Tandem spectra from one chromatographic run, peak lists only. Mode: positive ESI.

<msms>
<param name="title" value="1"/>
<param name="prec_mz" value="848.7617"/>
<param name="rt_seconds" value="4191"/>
<mass>547.5822 548.6237 549.6368 550.6360 551.6303 573.6141 574.6791 575.6547 576.6473 577.6500 579.6547 601.6905 602.6890 603.6710 605.6804 813.8888 831.0834 831.9042</mass>
<RelativeIntensity>16 48 63 52 51 8 34 53 57 69 6 10 34 48 10 14 10 100</RelativeIntensity>
</msms>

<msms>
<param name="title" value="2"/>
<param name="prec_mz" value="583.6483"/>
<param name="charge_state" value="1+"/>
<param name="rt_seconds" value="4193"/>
<mass>564.7712 565.7324</mass>
<RelativeIntensity>100 6</RelativeIntensity>
</msms>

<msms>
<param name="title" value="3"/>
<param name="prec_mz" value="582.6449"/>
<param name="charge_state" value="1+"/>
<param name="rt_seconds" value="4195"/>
<mass>563.8115 564.7939</mass>
<RelativeIntensity>100 9</RelativeIntensity>
</msms>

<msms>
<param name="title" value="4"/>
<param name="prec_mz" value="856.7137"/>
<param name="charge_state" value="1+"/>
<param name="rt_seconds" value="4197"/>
<mass>184.0244 573.5917 574.7051 599.6329 600.6101 601.6286 602.5744 837.8691 838.9330</mass>
<RelativeIntensity>100 10 10 18 13 8 7 10 23</RelativeIntensity>
</msms>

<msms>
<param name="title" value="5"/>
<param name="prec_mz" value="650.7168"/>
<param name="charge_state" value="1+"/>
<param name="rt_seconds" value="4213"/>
<mass>323.3340 370.3795 633.5805</mass>
<RelativeIntensity>4 7 100</RelativeIntensity>
</msms>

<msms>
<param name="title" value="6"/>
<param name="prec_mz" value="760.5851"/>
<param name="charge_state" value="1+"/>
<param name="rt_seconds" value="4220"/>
<mass>183.9835 741.9174 742.8792 743.8145</mass>
<RelativeIntensity>100 6 16 13</RelativeIntensity>
</msms>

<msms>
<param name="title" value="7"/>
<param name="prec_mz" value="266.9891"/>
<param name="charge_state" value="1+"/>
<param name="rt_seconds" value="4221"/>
<mass>95.0692 123.0576 150.1969 169.1374 183.0741 193.1205 203.1437 207.1849 209.1621 211.1658 221.1665 223.1944 225.1045 231.2430 238.2682 248.2712 249.1425 250.1195</mass>
<RelativeIntensity>10 30 5 20 6 6 8 16 15 5 12 7 10 16 6 36 100 10</RelativeIntensity>
</msms>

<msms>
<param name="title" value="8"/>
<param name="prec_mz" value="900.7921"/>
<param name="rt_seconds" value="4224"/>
<mass>287.2046 313.2134 314.2553 551.5994 552.5621 553.5652 577.6053 578.5829 579.5862 599.5809 600.5735 601.5782 625.6390 626.6041 627.5859 865.8501 882.8668 883.8287</mass>
<RelativeIntensity>5 6 5 10 24 13 25 61 45 5 9 8 12 36 34 5 31 100</RelativeIntensity>
</msms>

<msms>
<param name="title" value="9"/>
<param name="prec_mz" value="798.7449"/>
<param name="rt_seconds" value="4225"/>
<mass>496.5795 523.5557 524.5500 525.5418 551.5787 552.5547 553.5782</mass>
<RelativeIntensity>4 36 100 95 16 65 68</RelativeIntensity>
</msms>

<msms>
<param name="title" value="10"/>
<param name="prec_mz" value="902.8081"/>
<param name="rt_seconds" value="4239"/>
<mass>578.6310 579.7443 601.6914 602.6610 603.6606 604.6594 605.6741 867.9420 884.9730 885.9252</mass>
<RelativeIntensity>5 4 28 100 90 41 30 8 26 71</RelativeIntensity>
</msms>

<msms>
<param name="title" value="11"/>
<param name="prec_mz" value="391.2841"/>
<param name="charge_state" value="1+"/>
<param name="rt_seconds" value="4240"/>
<mass>71.0396 113.0399 148.9113 167.0223 260.9693 279.0744 373.3248 374.3011</mass>
<RelativeIntensity>13 29 100 20 18 87 10 4</RelativeIntensity>
</msms>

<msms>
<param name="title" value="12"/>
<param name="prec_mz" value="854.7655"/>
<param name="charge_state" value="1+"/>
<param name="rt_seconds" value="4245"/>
<mass>123.1174 184.0734 185.0765 272.8144 340.8004 433.3576 461.3991 550.4941 570.4436 572.4716 573.1483 574.4871 576.5088 577.5112 578.5252 598.4904 599.4982 671.1274</mass>
<RelativeIntensity>5 100 13 4 4 6 5 6 5 8 4 4 8 7 5 13 11 5</RelativeIntensity>
</msms>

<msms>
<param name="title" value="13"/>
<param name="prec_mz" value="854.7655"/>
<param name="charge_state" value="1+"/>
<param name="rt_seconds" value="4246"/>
<mass>184.0933 240.2123 509.5812 570.7233 571.6636 572.6180 573.6364 574.6254 597.6178 598.6243 599.6355 600.6769 601.6477 627.7019 796.8145 797.9558 837.9867 838.9450</mass>
<RelativeIntensity>5 6 14 7 13 27 12 12 41 100 29 23 9 6 6 10 28 21</RelativeIntensity>
</msms>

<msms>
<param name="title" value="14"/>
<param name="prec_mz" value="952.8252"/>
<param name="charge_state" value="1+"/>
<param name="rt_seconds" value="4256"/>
<mass>311.2635 312.2615 603.6790 605.7275 606.6918 607.6629 649.6340 650.6442 651.6566 652.6859 653.6698 934.9740 935.9249</mass>
<RelativeIntensity>7 5 16 51 100 28 5 14 10 12 29 33 52</RelativeIntensity>
</msms>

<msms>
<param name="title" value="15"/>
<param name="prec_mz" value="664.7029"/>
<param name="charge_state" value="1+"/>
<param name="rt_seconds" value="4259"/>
<mass>338.3785 352.3940 356.3891 439.2043 440.2072 495.2666 496.2694 551.3285 552.3325 608.3962 646.7249</mass>
<RelativeIntensity>14 34 100 6 10 24 64 10 37 11 10</RelativeIntensity>
</msms>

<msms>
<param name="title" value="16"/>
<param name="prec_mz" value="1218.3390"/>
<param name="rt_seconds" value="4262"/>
<mass>609.0202 609.7193 610.5084</mass>
<RelativeIntensity>93 100 33</RelativeIntensity>
</msms>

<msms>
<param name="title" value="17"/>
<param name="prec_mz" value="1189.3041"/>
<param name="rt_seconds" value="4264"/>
<mass>580.7343 581.6964 608.7938 609.7321</mass>
<RelativeIntensity>98 76 100 89</RelativeIntensity>
</msms>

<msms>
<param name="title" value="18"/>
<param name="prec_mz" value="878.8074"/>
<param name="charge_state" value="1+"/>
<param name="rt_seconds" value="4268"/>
<mass>577.6420 578.6163 579.5994 603.6161 604.6459 605.6290 861.1086 861.9290</mass>
<RelativeIntensity>33 100 100 10 40 45 5 27</RelativeIntensity>
</msms>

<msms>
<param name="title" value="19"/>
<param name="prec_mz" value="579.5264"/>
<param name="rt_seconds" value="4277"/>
<mass>123.0859 135.0714 137.1023 149.1055 151.1194 165.1416 221.2612 239.2569 240.2348 247.2619 248.2606 265.2668 266.2786 267.2709 313.3501 314.3454 321.3399 322.3359</mass>
<RelativeIntensity>8 13 11 9 11 9 6 59 41 23 24 100 95 15 16 18 16 25</RelativeIntensity>
</msms>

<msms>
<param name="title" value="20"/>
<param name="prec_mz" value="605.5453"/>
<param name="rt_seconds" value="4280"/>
<mass>135.0317 149.0784 151.0528 163.0462 247.2138 248.1933 265.2182 266.2095 267.2162 293.2689 321.2949 322.2892 339.3075 340.2986 341.3723 530.5594 531.5612 548.6113</mass>
<RelativeIntensity>12 8 7 6 24 18 100 76 18 6 19 20 14 15 8 20 11 6</RelativeIntensity>
</msms>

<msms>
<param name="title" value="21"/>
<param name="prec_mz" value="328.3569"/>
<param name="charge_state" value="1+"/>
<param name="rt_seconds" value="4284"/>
<mass>251.0715 252.9758 310.3659 311.3536</mass>
<RelativeIntensity>4 6 100 17</RelativeIntensity>
</msms>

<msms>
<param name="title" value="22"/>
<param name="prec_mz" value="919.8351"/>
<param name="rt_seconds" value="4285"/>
<mass>577.6563 590.7975 604.6761 606.8089 619.7039 620.7809 635.7577 636.7958 637.7024 649.7497 650.7130 663.7412 807.9686 862.2318 863.9235 901.1686 902.0588 902.9312</mass>
<RelativeIntensity>9 8 5 6 7 6 12 8 6 7 5 6 6 5 100 8 23 14</RelativeIntensity>
</msms>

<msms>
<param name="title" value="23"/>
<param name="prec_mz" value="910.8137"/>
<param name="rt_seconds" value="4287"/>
<mass>311.1768 563.6110 564.6141 565.5932 610.5984 611.6050 624.5543 625.5594 626.5867 627.6075 628.7347 629.6299 651.6766 652.6058 653.6371 891.9826 893.0259 893.8685</mass>
<RelativeIntensity>6 37 96 83 10 11 8 21 35 49 9 5 13 35 51 6 15 100</RelativeIntensity>
</msms>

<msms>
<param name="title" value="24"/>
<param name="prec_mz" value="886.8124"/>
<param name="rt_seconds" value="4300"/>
<mass>537.6048 538.6199 539.6266 564.6455 612.6534 613.6500 626.7520 627.6519 869.1443 869.9334</mass>
<RelativeIntensity>11 29 29 5 11 14 4 4 15 100</RelativeIntensity>
</msms>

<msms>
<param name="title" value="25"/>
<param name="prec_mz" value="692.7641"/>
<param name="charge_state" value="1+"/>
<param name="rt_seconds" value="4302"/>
<mass>370.3736 674.2282 675.2390 675.8514</mass>
<RelativeIntensity>6 7 34 100</RelativeIntensity>
</msms>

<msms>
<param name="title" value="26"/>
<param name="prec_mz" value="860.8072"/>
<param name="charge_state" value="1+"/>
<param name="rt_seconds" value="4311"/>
<mass>112.8898 130.0561 162.9500 167.9904 175.8080 184.0737 185.0766 213.7865 267.2684 323.3312 400.1246 503.9708 580.5195 603.5240 604.6320 679.0585 694.0239 842.9124</mass>
<RelativeIntensity>7 7 7 7 7 80 14 7 100 55 7 8 7 9 8 7 7 19</RelativeIntensity>
</msms>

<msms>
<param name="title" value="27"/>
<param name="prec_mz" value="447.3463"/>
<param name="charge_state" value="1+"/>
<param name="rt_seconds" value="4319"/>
<mass>85.0224 99.0313 141.0236 148.9527 289.0995 307.1445</mass>
<RelativeIntensity>21 18 78 6 100 35</RelativeIntensity>
</msms>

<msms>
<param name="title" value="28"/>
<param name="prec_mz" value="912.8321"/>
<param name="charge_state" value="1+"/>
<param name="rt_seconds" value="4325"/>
<mass>563.6376 565.6723 566.6549 567.6618 613.6777 625.6644 626.6469 627.6649 628.6605 629.6812 639.7084 653.7178 654.6851 655.7012 895.2285 895.9591</mass>
<RelativeIntensity>40 14 39 31 14 5 15 21 9 10 7 7 9 17 10 100</RelativeIntensity>
</msms>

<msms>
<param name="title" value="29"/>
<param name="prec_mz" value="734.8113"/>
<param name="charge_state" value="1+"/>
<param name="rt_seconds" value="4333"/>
<mass>183.9806 356.4412 370.4448 716.9240 717.8253</mass>
<RelativeIntensity>5 4 7 16 100</RelativeIntensity>
</msms>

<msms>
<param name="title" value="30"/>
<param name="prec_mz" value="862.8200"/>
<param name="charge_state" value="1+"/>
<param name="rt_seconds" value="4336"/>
<mass>184.0735 242.7995 270.7546 457.8782 538.5937 594.6488 614.7623 704.4628 818.7689 840.3555 859.8114</mass>
<RelativeIntensity>66 60 55 62 64 100 46 55 69 59 57</RelativeIntensity>
</msms>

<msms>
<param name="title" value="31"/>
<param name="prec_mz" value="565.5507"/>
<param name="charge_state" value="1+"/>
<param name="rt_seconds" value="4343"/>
<mass>135.1076 137.0804 141.0535 149.0001 155.0942 169.0933 225.2662 263.3167 264.2737 281.2762 282.3423 289.3069 290.3141 291.3383 297.3113 307.3062 308.3110 309.3105</mass>
<RelativeIntensity>18 17 22 16 18 19 26 16 17 60 44 38 51 18 23 75 100 50</RelativeIntensity>
</msms>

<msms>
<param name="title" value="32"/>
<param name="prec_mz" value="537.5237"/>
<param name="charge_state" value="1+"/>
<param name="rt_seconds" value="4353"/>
<mass>99.1131 113.1384 123.0599 127.1187 169.1778 183.1969 197.2329 253.2735 257.2649 281.2258 282.3046 297.3611 309.2923 406.6841 504.3939 519.5426 520.4335 521.3892</mass>
<RelativeIntensity>10 16 7 13 16 10 5 6 6 100 12 28 10 5 17 38 64 11</RelativeIntensity>
</msms>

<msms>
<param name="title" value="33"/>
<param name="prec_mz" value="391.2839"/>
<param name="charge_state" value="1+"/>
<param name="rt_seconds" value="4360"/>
<mass>113.0574 148.9388 166.9663 261.0528 279.1118 373.3435</mass>
<RelativeIntensity>29 100 24 17 92 9</RelativeIntensity>
</msms>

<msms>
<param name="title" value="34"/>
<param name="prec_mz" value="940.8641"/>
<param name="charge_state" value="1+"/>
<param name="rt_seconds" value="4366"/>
<mass>95.0854 109.1011 128.0845 135.8364 165.1649 180.9521 215.0455 262.0576 518.1653 583.9039 671.5013 756.9999 828.3187 865.8260 882.2131 940.8616</mass>
<RelativeIntensity>11 18 8 10 12 10 9 10 10 10 12 10 15 9 11 100</RelativeIntensity>
</msms>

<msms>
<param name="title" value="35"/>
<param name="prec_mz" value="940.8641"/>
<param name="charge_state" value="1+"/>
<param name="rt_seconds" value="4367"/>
<mass>565.7294 591.7076 593.7510 594.7352 595.7516 639.7368 641.7177 653.7696 655.7147 667.7965 923.3137 924.0123</mass>
<RelativeIntensity>5 33 23 16 15 9 13 7 5 6 10 100</RelativeIntensity>
</msms>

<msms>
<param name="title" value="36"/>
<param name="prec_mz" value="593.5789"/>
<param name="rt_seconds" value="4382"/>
<mass>113.0797 127.0999 141.0681 155.1088 169.1719 183.1127 197.1855 253.1868 307.2915 308.3363 309.3218 310.3837 311.3115 319.3853 325.3775 336.4144 337.3554 575.6414</mass>
<RelativeIntensity>14 18 23 26 28 19 20 27 16 29 100 43 17 29 19 16 38 28</RelativeIntensity>
</msms>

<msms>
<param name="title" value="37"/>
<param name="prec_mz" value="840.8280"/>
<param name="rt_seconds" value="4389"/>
<mass>191.1074 565.7432 566.6141 567.5662 585.5914 588.7089 714.1354 760.3814 780.8943 781.7729 782.8911 793.7977 809.1160 811.1437 821.9177 822.9517 823.8441 824.5150</mass>
<RelativeIntensity>8 12 10 16 7 15 7 9 15 8 19 7 10 7 14 100 12 8</RelativeIntensity>
</msms>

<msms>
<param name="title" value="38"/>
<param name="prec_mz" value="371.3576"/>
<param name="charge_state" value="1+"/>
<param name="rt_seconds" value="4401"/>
<mass>135.0190 161.0501 162.0717 176.0747 190.0818 204.1598 234.1890 235.1745 244.1956 245.1487 258.2467 259.2005 260.2912 261.2718 275.2515 288.3217 289.2354 353.3575</mass>
<RelativeIntensity>48 46 64 50 49 56 70 58 100 81 43 93 73 55 46 51 78 50</RelativeIntensity>
</msms>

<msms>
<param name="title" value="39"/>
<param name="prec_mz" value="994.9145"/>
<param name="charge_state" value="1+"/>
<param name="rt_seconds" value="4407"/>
<mass>611.7207 625.6610 628.8019 647.7599 673.8868 695.6656 710.8574 721.7935 723.7432 829.9485 936.6180 937.2878 959.2416 977.1035 978.0009</mass>
<RelativeIntensity>6 4 8 73 6 9 6 13 4 5 5 4 4 40 100</RelativeIntensity>
</msms>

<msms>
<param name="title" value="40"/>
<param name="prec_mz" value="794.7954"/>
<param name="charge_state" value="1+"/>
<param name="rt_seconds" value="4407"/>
<mass>184.0735 325.3091 353.3418 367.3556 369.3717 381.3740 397.4083 409.4041 423.4211 425.4402 437.4370 451.4525 465.4672 479.4827 493.4916 507.5141 521.4566 523.4691</mass>
<RelativeIntensity>100 20 34 10 6 21 6 18 17 6 8 23 10 34 7 15 6 6</RelativeIntensity>
</msms>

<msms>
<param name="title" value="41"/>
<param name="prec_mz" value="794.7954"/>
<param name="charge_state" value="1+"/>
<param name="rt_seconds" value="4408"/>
<mass>311.3454 325.3368 339.3410 353.3615 367.4429 381.3935 395.4453 409.4573 423.4672 437.5120 451.5020 465.5384 479.5585 493.6031 507.5905 521.5972 535.6553 777.8832</mass>
<RelativeIntensity>5 37 15 71 19 46 18 37 40 23 64 24 100 25 56 10 17 4</RelativeIntensity>
</msms>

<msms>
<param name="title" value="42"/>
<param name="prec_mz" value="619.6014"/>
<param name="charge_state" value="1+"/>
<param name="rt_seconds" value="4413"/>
<mass>135.0390 155.0250 169.1636 183.0424 197.1515 211.1827 247.2467 265.3148 275.1960 281.2853 289.2902 319.3937 323.3958 345.3427 363.3658 373.4178 391.4293 601.6690</mass>
<RelativeIntensity>9 11 10 10 9 9 10 10 9 17 11 15 9 48 100 16 42 10</RelativeIntensity>
</msms>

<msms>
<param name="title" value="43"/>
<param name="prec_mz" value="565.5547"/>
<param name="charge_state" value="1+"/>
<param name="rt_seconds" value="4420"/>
<mass>113.0346 127.0463 141.0711 155.0432 169.1768 183.1017 197.1237 253.2595 281.3000 297.3366 309.3593 310.2710 505.5689 507.4991 529.6382 547.5330 548.5331 556.6087</mass>
<RelativeIntensity>10 12 12 7 18 12 8 19 61 23 93 9 13 9 16 100 69 12</RelativeIntensity>
</msms>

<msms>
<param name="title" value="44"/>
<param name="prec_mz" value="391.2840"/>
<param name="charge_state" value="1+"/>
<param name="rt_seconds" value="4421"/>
<mass>113.0244 148.9204 166.9642 260.9403 279.0859 373.3511</mass>
<RelativeIntensity>27 100 21 15 92 11</RelativeIntensity>
</msms>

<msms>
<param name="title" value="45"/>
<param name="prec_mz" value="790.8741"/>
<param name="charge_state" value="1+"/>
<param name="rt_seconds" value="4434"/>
<mass>183.8813 286.3197 300.3027 356.4231 534.7996 535.7722 547.6067 592.8313 605.6883 649.7318 663.5560 730.8578 731.8740 754.7659 755.9842 772.8412 773.9337</mass>
<RelativeIntensity>12 6 13 8 11 4 5 24 13 7 18 7 7 5 8 61 100</RelativeIntensity>
</msms>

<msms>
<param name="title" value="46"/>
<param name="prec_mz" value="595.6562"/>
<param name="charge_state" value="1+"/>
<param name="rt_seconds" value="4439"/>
<mass>356.4249 357.3954</mass>
<RelativeIntensity>70 100</RelativeIntensity>
</msms>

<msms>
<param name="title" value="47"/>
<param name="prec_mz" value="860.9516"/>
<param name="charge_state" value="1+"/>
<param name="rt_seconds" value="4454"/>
<mass>842.9394 843.9658</mass>
<RelativeIntensity>25 100</RelativeIntensity>
</msms>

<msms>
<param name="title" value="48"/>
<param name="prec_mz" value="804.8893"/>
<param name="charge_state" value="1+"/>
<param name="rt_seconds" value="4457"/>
<mass>184.0734 272.2950 282.3156 296.3313 300.3262 328.3576 786.8781 804.8900</mass>
<RelativeIntensity>22 8 13 32 100 6 10 54</RelativeIntensity>
</msms>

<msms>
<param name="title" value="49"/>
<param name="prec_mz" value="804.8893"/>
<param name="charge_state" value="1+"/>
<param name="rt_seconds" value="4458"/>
<mass>183.9876 272.3290 300.2994 328.3719 663.6761 787.0137 788.0002</mass>
<RelativeIntensity>7 6 100 5 6 54 33</RelativeIntensity>
</msms>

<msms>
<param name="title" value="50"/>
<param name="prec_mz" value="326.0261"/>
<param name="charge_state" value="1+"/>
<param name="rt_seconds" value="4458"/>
<mass>223.9785 224.9791 266.0057 266.9897</mass>
<RelativeIntensity>4 52 38 100</RelativeIntensity>
</msms>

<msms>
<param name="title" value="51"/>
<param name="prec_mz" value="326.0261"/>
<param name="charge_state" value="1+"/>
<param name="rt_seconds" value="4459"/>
<mass>88.0848 224.1760 251.1443 266.0628 267.1039 268.2633 270.1855 283.1102 290.3639 291.1385 307.2951 308.3588 309.2628</mass>
<RelativeIntensity>5 5 9 100 48 8 6 5 17 8 32 63 34</RelativeIntensity>
</msms>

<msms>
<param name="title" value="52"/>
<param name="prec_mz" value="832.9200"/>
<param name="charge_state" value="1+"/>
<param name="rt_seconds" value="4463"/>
<mass>184.0736 185.0771 814.8981 832.9271</mass>
<RelativeIntensity>100 14 5 23</RelativeIntensity>
</msms>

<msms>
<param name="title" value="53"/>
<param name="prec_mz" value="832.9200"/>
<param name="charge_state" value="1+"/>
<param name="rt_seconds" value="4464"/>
<mass>184.0605 274.3328 324.4004 328.3907 355.0240 356.2772 433.5298 496.5763 561.6902 575.7272 580.4449 775.0878 786.8835 797.8743 802.5676 814.8812 816.0209 816.9201</mass>
<RelativeIntensity>34 6 5 5 13 10 4 4 8 7 6 12 4 10 7 58 100 5</RelativeIntensity>
</msms>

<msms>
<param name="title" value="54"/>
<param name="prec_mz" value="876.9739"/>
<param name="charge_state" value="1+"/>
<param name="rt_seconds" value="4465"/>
<mass>296.3317 324.3633 352.3944 353.3979 562.6293 563.6326 564.6371 567.6276 590.6605 591.6640 592.6678 618.6917 619.6951 620.6982 647.7263 857.9619 858.9659 876.9743</mass>
<RelativeIntensity>5 4 6 5 24 49 9 5 13 31 6 12 35 7 11 48 16 100</RelativeIntensity>
</msms>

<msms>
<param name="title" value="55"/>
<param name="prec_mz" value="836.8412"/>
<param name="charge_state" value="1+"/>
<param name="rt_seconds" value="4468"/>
<mass>184.9341 339.3496 367.3924 395.4252 479.4932 493.5450 507.5861 521.6808 535.5662 537.7632 549.5905 551.6531 563.6611 564.5858 565.6793 577.4432 818.7922 819.8070</mass>
<RelativeIntensity>24 46 79 26 32 22 53 29 43 33 48 33 97 36 50 38 44 100</RelativeIntensity>
</msms>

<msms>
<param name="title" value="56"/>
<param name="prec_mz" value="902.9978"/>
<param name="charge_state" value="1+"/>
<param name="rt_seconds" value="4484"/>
<mass>590.7284 603.6192 605.7689 646.8212 666.8882 884.3656 885.2809 886.1484</mass>
<RelativeIntensity>18 28 5 10 4 12 59 100</RelativeIntensity>
</msms>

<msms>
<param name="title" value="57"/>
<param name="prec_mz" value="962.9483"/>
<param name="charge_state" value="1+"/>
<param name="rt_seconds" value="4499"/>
<mass>577.5657 605.5734 633.7336 649.8768 655.6273 661.6569 663.7035 677.8190 689.8325 691.7842 703.7581 718.3170 878.3492 926.7707 943.9970 945.0733 945.9785 962.9548</mass>
<RelativeIntensity>15 10 6 7 6 13 45 6 100 8 5 7 6 5 11 18 30 70</RelativeIntensity>
</msms>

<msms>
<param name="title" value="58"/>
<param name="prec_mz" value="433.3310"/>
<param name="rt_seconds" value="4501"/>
<mass>97.0473 98.9840 102.1157 109.1003 121.0984 135.8666 149.0235 185.8547 208.9533 210.9504 212.9479 258.7226 363.9434 364.6934 372.4012</mass>
<RelativeIntensity>5 100 4 5 4 4 72 4 23 30 5 4 4 5 5</RelativeIntensity>
</msms>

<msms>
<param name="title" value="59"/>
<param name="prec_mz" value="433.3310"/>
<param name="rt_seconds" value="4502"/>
<mass>85.0446 99.0573 127.0409 141.1415 148.9507 208.8910 210.9455 265.2170 275.0468 289.2400 293.2491 307.2560 319.0156 321.0092 322.9940 373.0520 415.4232 416.3486</mass>
<RelativeIntensity>32 15 54 57 20 8 16 8 87 100 23 33 9 61 56 8 73 39</RelativeIntensity>
</msms>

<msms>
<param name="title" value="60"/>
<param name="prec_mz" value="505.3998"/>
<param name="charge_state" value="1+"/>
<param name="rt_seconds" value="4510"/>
<mass>269.0930 305.2684 417.1906 429.4691 445.1830 446.2045 447.2644 487.4482 488.4750 496.2525 497.0047</mass>
<RelativeIntensity>5 8 8 4 12 4 20 100 24 5 21</RelativeIntensity>
</msms>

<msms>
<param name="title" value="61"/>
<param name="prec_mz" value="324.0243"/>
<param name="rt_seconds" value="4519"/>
<mass>126.8477 153.1045 167.1161 179.0883 203.1909 209.0614 210.1763 264.1518 265.0900 266.0945 278.2536 281.2860 282.2517 296.3499 305.3498 306.3147 307.2018 315.9095</mass>
<RelativeIntensity>10 8 9 7 8 7 11 100 99 35 9 23 9 7 16 88 40 11</RelativeIntensity>
</msms>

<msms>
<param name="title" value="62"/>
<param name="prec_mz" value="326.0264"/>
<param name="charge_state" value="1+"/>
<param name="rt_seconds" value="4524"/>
<mass>226.1876 251.0703 265.9852 267.0979 268.1206 282.3380 284.2578 291.2358 298.3011 308.2130 309.2884</mass>
<RelativeIntensity>4 4 100 31 6 5 4 5 4 71 19</RelativeIntensity>
</msms>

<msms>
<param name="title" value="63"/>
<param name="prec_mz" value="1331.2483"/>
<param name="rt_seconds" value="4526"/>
<mass>505.6104 664.8392 665.9225 693.0511 695.0296 723.8187 807.9257 836.8412 852.9475 1221.1796 1270.5676 1273.4841 1277.1743 1284.5787 1285.2981 1288.5754 1313.5208 1314.6157</mass>
<RelativeIntensity>32 78 55 30 38 26 30 20 35 57 28 28 20 33 37 51 46 100</RelativeIntensity>
</msms>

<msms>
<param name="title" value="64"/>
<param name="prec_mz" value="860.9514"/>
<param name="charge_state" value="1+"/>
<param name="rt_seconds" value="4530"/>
<mass>184.0734 282.3156 296.3314 300.3262 328.3573 338.3779 352.3938 356.3889 842.9417 860.9512</mass>
<RelativeIntensity>1 3 6 26 2 2 4 16 5 100</RelativeIntensity>
</msms>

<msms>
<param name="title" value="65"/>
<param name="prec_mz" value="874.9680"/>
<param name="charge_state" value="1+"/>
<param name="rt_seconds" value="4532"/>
<mass>99.9292 163.1105 163.1148 184.0736 215.8561 232.1000 266.8914 274.9130 286.0905 373.9141 421.9516 435.3311 487.5336 575.4944 618.7074 701.3428 856.9579 874.9684</mass>
<RelativeIntensity>2 2 2 10 2 2 2 3 2 2 2 2 2 3 2 2 3 100</RelativeIntensity>
</msms>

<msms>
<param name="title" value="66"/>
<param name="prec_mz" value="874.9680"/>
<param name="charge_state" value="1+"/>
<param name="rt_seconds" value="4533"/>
<mass>267.1847 356.4231 548.6426 562.7114 563.7748 575.7007 577.6812 589.8965 601.6992 603.5942 647.2194 839.1663 840.0168 844.9225 856.4154 857.0964 858.0225 866.3517</mass>
<RelativeIntensity>8 11 7 11 7 51 18 6 18 15 10 8 11 7 6 49 100 16</RelativeIntensity>
</msms>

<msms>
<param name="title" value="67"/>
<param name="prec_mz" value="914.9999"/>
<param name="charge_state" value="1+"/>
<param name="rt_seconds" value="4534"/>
<mass>283.0144 522.8858 551.1642 590.8179 591.9650 620.7859 645.8035 658.6723 659.7614 825.1002 830.6359 855.0703 855.9254 879.0688 880.1239 896.9169 897.9678 900.8000</mass>
<RelativeIntensity>6 7 8 8 6 7 6 13 7 10 9 14 6 15 10 76 100 8</RelativeIntensity>
</msms>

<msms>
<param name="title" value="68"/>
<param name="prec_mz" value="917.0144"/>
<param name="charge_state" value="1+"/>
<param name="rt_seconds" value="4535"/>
<mass>309.3750 497.5417 593.0228 594.7038 604.6179 617.6788 651.2552 695.1949 785.2608 830.8113 854.7850 856.7052 857.7087 858.5298 872.4755 899.0579 900.0848 908.3806</mass>
<RelativeIntensity>15 10 7 21 10 6 11 8 6 5 11 12 7 7 11 62 100 17</RelativeIntensity>
</msms>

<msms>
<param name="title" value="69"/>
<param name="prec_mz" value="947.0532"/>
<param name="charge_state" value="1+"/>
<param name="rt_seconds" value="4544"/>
<mass>183.2365 293.7877 565.3610 646.3560 647.8497 673.9701 691.2838 703.6294 745.7101 816.0605 884.2584 887.0217 888.9460 896.3809 912.1756 927.4476 929.0489 930.1661</mass>
<RelativeIntensity>5 5 6 5 14 9 8 5 7 5 6 6 10 5 9 6 47 100</RelativeIntensity>
</msms>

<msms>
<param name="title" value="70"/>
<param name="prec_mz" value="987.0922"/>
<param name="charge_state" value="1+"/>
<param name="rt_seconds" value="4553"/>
<mass>309.3729 408.3701 605.8632 633.7307 687.9760 704.7103 741.5175 798.8798 806.0559 886.1404 927.2316 941.7214 951.0122 952.0407 959.1636 967.6570 968.8930 970.0748</mass>
<RelativeIntensity>5 5 7 6 13 7 7 6 6 15 15 23 9 11 7 7 34 100</RelativeIntensity>
</msms>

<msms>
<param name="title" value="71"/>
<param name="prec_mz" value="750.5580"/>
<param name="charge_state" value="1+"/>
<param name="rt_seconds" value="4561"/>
<mass>180.2322 184.1418 301.3499 361.2530 364.3435 387.3756 390.3466 510.4331 549.7311 603.5011 619.9832 661.9609 690.9418 693.0955 707.6937 708.5180 732.6752 733.7606</mass>
<RelativeIntensity>10 9 26 36 100 24 67 18 13 16 15 9 13 22 27 11 67 48</RelativeIntensity>
</msms>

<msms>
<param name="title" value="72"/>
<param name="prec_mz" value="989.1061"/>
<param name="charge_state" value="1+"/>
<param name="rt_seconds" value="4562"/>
<mass>249.2747 603.7881 653.0338 690.1034 714.7726 729.3956 801.0564 868.0667 874.5629 891.9787 903.9470 928.9764 939.0327 945.7476 947.1877 970.8483 972.2280 979.8013</mass>
<RelativeIntensity>23 41 11 19 21 10 21 13 10 18 13 11 28 12 14 44 100 14</RelativeIntensity>
</msms>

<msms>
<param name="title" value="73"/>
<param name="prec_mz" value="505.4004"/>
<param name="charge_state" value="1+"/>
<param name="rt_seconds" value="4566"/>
<mass>273.1411 283.1653 333.3479 375.2899 392.2000 393.3701 401.4153 417.0825 429.0008 445.4478 446.3699 447.4083 460.3869 469.5655 477.4743 487.4393 488.4704 496.9265</mass>
<RelativeIntensity>5 4 6 5 5 5 6 6 6 13 8 13 4 17 6 100 23 52</RelativeIntensity>
</msms>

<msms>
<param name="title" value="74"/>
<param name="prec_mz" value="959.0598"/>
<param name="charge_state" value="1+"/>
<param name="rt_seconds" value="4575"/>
<mass>632.7113 646.7224 647.7239 650.7135 941.0502 942.0513 959.0608</mass>
<RelativeIntensity>1 10 2 1 5 3 100</RelativeIntensity>
</msms>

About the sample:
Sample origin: Homo sapiens
Acquired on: LTQ Orbitrap Velos
Preparation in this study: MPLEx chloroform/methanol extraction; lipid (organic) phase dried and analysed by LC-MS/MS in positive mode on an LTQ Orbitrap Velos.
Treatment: icMERS-CoV infection
Method: lipidomics, positive mode
Time: 18 hours
Material: Calu-3 2B4 cells
Study: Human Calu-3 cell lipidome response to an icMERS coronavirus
